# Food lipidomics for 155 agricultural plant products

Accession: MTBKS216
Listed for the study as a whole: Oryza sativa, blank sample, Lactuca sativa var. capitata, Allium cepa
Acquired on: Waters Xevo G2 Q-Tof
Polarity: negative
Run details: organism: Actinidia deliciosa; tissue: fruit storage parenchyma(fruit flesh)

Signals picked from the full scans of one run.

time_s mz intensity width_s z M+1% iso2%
326 666.612 2.9e2 3 - - -
326 192.031 2.3e2 2 - - -
326 873.688 2.0e2 4 - - -
326 890.664 1.5e2 2 - - -
326 324.710 1.5e2 3 - - -
326 824.670 4.4e2 2 - - -
326 913.666 1.7e2 2 - - -
326 704.582 1.7e2 1 - - -
327 148.050 2.7e2 3 - - -
327 730.606 2.7e2 3 - - -
327 183.944 9.5e1 3 - - -
327 669.448 5.1e2 5 - - -
327 830.594 3.7e2 2 - - -
327 712.608 3.3e2 3 - - -
327 106.043 1.2e2 4 - - -
327 911.475 9.4e1 2 - - -
327 863.635 2.2e2 2 - - -
327 672.471 3.3e2 4 - - -
327 825.655 2.4e2 4 - - -
327 922.631 1.9e2 3 - - -
328 861.646 5.0e2 3 - - -
328 702.582 2.0e2 3 - - -
328 693.459 4.3e2 2 - - -
328 144.881 3.9e2 5 - - -
328 804.590 2.0e2 3 - - -
328 986.638 1.9e2 5 - - -
328 713.605 1.2e2 3 - - -
328 828.579 2.1e2 1 - - -
328 670.449 1.0e2 2 - - -
329 129.016 3.0e2 2 - - -
329 115.002 2.7e2 3 - - -
329 106.037 2.7e2 2 - - -
329 698.487 2.2e2 3 - - -
329 867.647 4.5e2 1 - - -
329 200.860 2.3e2 3 - - -
329 173.010 2.3e2 1 - - -
329 197.808 2.1e2 5 - - -
329 133.038 1.4e2 2 - - -
329 324.715 3.7e2 2 - - -
329 694.454 2.3e2 4 - - -
330 956.631 2.1e2 2 - - -
330 810.604 1.3e2 2 - - -
330 793.454 1.4e2 3 - - -
330 192.023 2.6e2 2 - - -
330 1001.755 2.3e2 2 - - -
330 830.598 2.2e2 1 - - -
330 144.880 2.6e2 3 - - -
330 826.568 2.1e2 2 - - -
330 947.719 1.7e2 2 - - -
330 162.893 1.4e2 2 - - -
331 673.488 3.4e2 1 - - -
331 144.883 3.2e2 5 - - -
331 918.691 3.1e2 2 - - -
331 971.700 2.4e2 3 - - -
331 804.571 2.2e2 5 - - -
331 975.652 2.0e2 2 - - -
331 182.836 1.4e2 4 - - -
331 941.710 3.4e2 2 - - -
331 867.632 3.3e2 2 - - -
331 946.698 3.3e2 3 - - -
331 1036.550 2.7e2 3 - - -
331 1037.532 1.6e2 2 - - -
331 996.730 1.5e2 2 - - -
331 1042.702 1.5e2 2 - - -
331 1048.707 5.1e2 2 - - -
331 928.716 4.2e2 4 - - -
332 698.493 3.9e2 2 - - -
332 922.690 1.9e2 2 - - -
332 148.051 1.3e2 2 - - -
332 1036.537 2.7e2 1 - - -
332 1035.560 1.9e2 2 - - -
332 696.474 4.3e2 6 - - -
332 895.681 3.5e2 3 - - -
332 1000.742 4.2e2 3 - - -
333 697.472 4.7e2 1 - - -
333 1018.685 2.6e2 2 - - -
333 192.028 1.1e2 3 - - -
333 869.631 4.1e2 4 - - -
333 106.042 2.4e2 3 - - -
333 320.719 2.3e2 2 - - -
333 159.892 1.4e2 4 - - -
333 940.674 4.3e2 2 - - -
333 694.457 3.7e2 1 - - -
333 115.003 2.7e2 3 - - -
334 896.633 4.0e2 3 - - -
334 889.669 1.8e2 4 - - -
334 905.704 1.0e2 3 - - -
334 699.491 3.9e2 2 - - -
334 871.605 2.1e2 2 - - -
334 798.596 1.8e2 4 - - -
334 673.484 2.5e2 2 - - -
334 200.856 1.3e2 2 - - -
334 123.057 3.5e2 2 - - -
334 966.684 3.5e2 3 - - -
334 145.051 1.5e2 2 - - -
335 531.443 3.6e2 2 - - -
335 320.710 3.1e2 2 - - -
335 192.025 2.8e2 3 - - -
335 873.692 2.8e2 3 - - -
335 872.691 2.6e2 2 - - -
335 862.646 2.3e2 2 - - -
335 137.008 1.5e2 2 - - -
335 691.438 2.8e2 3 - - -
335 299.202 2.7e2 2 - - -
335 862.666 1.8e2 4 - - -
335 670.446 2.8e2 2 - - -
335 136.055 1.7e2 3 - - -
335 830.585 1.5e2 2 - - -
335 219.847 1.3e2 4 - - -
336 693.456 3.3e2 4 - - -
336 130.043 2.3e2 2 - - -
336 669.453 4.5e2 2 - - -
336 279.909 2.2e2 2 - - -
336 892.660 3.5e2 2 - - -
336 122.040 1.4e2 2 - - -
337 672.473 3.4e2 5 - - -
337 941.649 3.0e2 1 - - -
337 694.459 2.2e2 2 - - -
337 637.584 5.1e2 2 - - -
337 894.671 1.4e2 2 - - -
337 940.660 3.1e2 2 - - -
337 673.473 2.5e2 4 - - -
337 187.944 1.5e2 2 - - -
337 324.719 3.1e2 1 - - -
337 939.655 3.0e2 3 - - -
337 160.982 1.5e2 4 - - -
337 1000.732 1.5e2 2 - - -
338 966.681 3.3e2 1 - - -
338 698.488 2.9e2 2 - - -
338 144.921 2.2e2 2 - - -
338 951.667 2.0e2 2 - - -
339 106.043 2.6e2 2 - - -
339 699.504 3.4e2 2 - - -
339 895.662 2.8e2 1 - - -
339 119.024 1.1e2 2 - - -
339 142.881 3.9e2 3 - - -
339 694.458 1.6e2 3 - - -
340 1025.723 4.7e2 3 - - -
340 125.034 1.3e2 3 - - -
341 838.677 3.3e2 2 - - -
341 923.661 2.7e2 2 - - -
341 902.696 1.8e2 3 - - -
341 841.598 4.2e2 2 - - -
341 840.610 4.2e2 3 - - -
342 680.625 4.2e2 3 - - -
342 672.458 3.1e2 2 - - -
342 886.683 2.7e2 2 - - -
342 718.590 2.4e2 3 - - -
342 120.055 1.1e2 5 - - -
342 192.023 2.6e2 2 - - -
342 299.203 2.5e2 2 - - -
342 173.008 1.4e2 2 - - -
342 899.638 5.0e2 6 - - -
342 1026.744 4.8e2 2 - - -
342 101.935 2.0e2 4 - - -
342 159.983 9.4e1 2 - - -
343 672.480 4.5e2 2 - - -
343 698.494 3.5e2 1 - - -
343 324.718 3.0e2 1 - - -
343 901.678 2.4e2 2 - - -
343 219.845 1.6e2 1 - - -
343 885.682 4.7e2 4 - - -
343 669.446 3.7e2 3 - - -
343 717.604 2.4e2 1 - - -
343 320.720 3.3e2 4 - - -
343 728.634 1.4e2 3 - - -
344 883.668 4.0e2 2 1 86 -
344 872.716 2.1e2 2 - - -
344 101.932 4.7e2 2 - - -
344 1052.785 4.1e2 1 - - -
344 1033.684 2.2e2 1 - - -
344 148.052 2.0e2 6 - - -
344 1051.739 2.6e2 3 - - -
344 873.633 2.5e2 2 - - -
344 1048.561 1.9e2 3 - - -
344 1001.675 1.4e2 2 - - -
345 976.714 1.9e2 4 - - -
345 1056.710 1.7e2 2 - - -
345 134.035 1.4e2 3 - - -
345 219.841 1.4e2 2 - - -
345 221.839 1.0e2 2 - - -
345 909.679 3.8e2 2 - - -
345 896.706 2.7e2 2 - - -
345 1050.556 2.5e2 3 - - -
345 961.714 1.5e2 3 - - -
345 127.053 1.2e2 2 - - -
345 959.703 4.0e2 2 - - -
345 984.715 3.2e2 3 - - -
345 956.718 2.2e2 2 - - -
345 134.897 1.4e2 3 - - -
345 824.616 3.6e2 4 - - -
345 693.453 2.8e2 2 - - -
346 1005.722 2.3e2 2 - - -
346 101.937 2.0e2 2 - - -
346 144.922 1.6e2 2 - - -
346 1002.738 4.4e2 3 - - -
346 1032.704 3.3e2 5 - - -
346 299.206 2.6e2 3 - - -
346 115.000 3.2e2 1 - - -
346 1051.754 2.5e2 2 - - -
